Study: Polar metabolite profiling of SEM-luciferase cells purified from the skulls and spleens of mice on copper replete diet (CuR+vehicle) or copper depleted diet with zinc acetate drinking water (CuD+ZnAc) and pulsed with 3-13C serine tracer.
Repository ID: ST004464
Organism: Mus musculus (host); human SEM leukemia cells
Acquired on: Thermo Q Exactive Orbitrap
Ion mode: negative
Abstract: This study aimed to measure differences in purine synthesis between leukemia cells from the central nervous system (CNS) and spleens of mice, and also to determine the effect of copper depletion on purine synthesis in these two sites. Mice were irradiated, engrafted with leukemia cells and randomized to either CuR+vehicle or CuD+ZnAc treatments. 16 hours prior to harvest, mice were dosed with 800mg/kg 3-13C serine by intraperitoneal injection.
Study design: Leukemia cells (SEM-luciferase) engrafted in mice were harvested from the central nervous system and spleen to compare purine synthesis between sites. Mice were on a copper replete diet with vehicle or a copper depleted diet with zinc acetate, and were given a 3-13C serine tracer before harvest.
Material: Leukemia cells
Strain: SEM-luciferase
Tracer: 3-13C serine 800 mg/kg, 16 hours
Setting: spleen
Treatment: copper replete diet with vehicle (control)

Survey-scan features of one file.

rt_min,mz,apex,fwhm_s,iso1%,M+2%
1.97,282.253,3.0e5,8,-,-
1.97,135.045,3.0e5,52,-,-
1.97,111.020,2.7e5,5,-,-
1.99,340.205,2.2e6,122,14,-
1.99,550.964,1.9e6,15,-,-
1.99,212.003,1.5e6,21,-,-
1.99,258.008,1.2e6,18,-,-
1.99,185.155,9.3e5,22,-,-
1.99,313.166,8.5e5,53,-,-
1.99,210.041,7.9e5,24,-,-
1.99,213.187,7.9e5,15,-,-
1.99,507.983,6.9e5,23,-,-
1.99,764.569,5.8e5,23,-,-
1.99,209.155,5.2e5,28,-,-
1.99,584.359,4.9e5,20,-,-
1.99,313.239,4.8e5,18,-,-
1.99,308.991,4.0e5,24,-,-
1.99,295.183,3.8e5,25,-,-
1.99,315.198,3.3e5,6,-,-
1.99,508.975,3.1e5,10,-,-
1.99,778.582,2.8e5,15,-,-
2.01,167.005,1.7e6,77,-,-
2.01,591.945,8.4e5,9,-,-
2.01,498.290,7.0e5,15,-,-
2.01,241.145,6.5e5,28,-,-
2.01,225.150,5.9e5,14,-,-
2.01,332.985,5.9e5,7,-,-
2.01,251.483,5.7e5,18,-,-
2.01,154.004,4.9e5,5,-,-
2.01,239.060,4.5e5,24,-,-
2.01,74.025,4.5e5,80,-,-
2.01,287.224,4.2e5,14,-,-
2.01,195.139,3.9e5,21,-,-
2.01,293.140,3.7e5,47,-,-
2.01,270.208,3.3e5,13,-,-
2.01,299.187,3.2e5,31,-,-
2.01,350.308,3.0e5,16,-,-
2.01,314.951,3.0e5,17,-,-
2.03,199.171,1.9e6,25,-,-
2.03,350.018,1.0e6,9,-,-
2.03,201.114,6.5e5,24,-,-
2.03,213.150,5.8e5,26,-,-
2.03,285.208,5.8e5,36,-,-
2.03,448.308,5.5e5,9,-,-
2.03,283.192,4.7e5,30,-,-
2.03,362.959,3.3e5,10,-,-
2.03,195.070,3.1e5,6,-,-
2.03,822.583,3.0e5,35,-,-
2.05,171.139,3.1e6,18,-,-
2.05,457.055,2.5e6,11,26,-
2.05,354.963,9.6e5,11,-,-
2.05,257.990,6.1e5,21,-,-
2.05,253.145,5.9e5,23,-,-
2.05,215.166,5.6e5,11,-,-
2.05,376.974,5.3e5,14,-,-
2.05,219.176,5.1e5,23,-,-
2.05,335.224,4.2e5,18,-,-
2.05,135.971,3.0e5,23,-,-
2.05,255.161,2.8e5,10,-,-
2.05,422.757,2.6e5,7,-,-
2.05,270.135,2.3e5,10,-,-
2.05,378.804,2.2e5,6,-,-
2.05,318.969,2.1e5,9,-,-
2.07,212.012,1.9e6,13,-,-
2.07,274.003,1.4e6,20,-,-
2.07,221.082,1.3e6,56,-,-
2.07,206.164,9.4e5,25,-,-
2.07,233.155,9.3e5,20,-,-
2.07,327.181,9.1e5,109,-,-
2.07,254.698,7.5e5,10,-,-
2.07,646.247,6.6e5,12,45,-
2.07,211.134,5.9e5,13,-,-
2.07,214.010,5.9e5,13,-,-
2.07,389.129,5.6e5,10,-,-
2.07,413.065,5.5e5,11,-,-
2.07,366.064,5.3e5,9,-,-
2.07,359.173,5.2e5,5,-,-
2.07,211.098,4.9e5,13,-,-
2.07,322.074,4.7e5,13,-,-
2.07,352.323,4.5e5,31,-,-
2.07,152.036,3.9e5,47,-,-
2.07,247.171,3.3e5,14,-,-
2.07,235.122,3.2e5,37,-,-
2.07,229.987,3.1e5,6,-,-
2.07,726.549,2.5e5,8,-,-
2.07,110.036,2.2e5,10,-,-
2.07,353.217,2.2e5,9,-,-
2.09,185.119,8.0e5,16,-,-
2.09,177.093,4.7e5,18,-,-
2.09,556.328,4.4e5,20,-,-
2.09,201.150,3.9e5,13,-,-
2.09,215.129,2.8e5,16,-,-
2.09,741.531,2.6e5,25,-,-
2.11,393.982,8.9e5,10,-,-
2.11,199.135,5.7e5,21,-,-
2.11,213.114,3.6e5,26,-,-
2.11,341.282,2.7e5,7,-,-
2.11,167.108,2.6e5,8,-,-
2.11,349.203,2.3e5,12,-,-
2.12,228.161,2.0e6,10,-,-
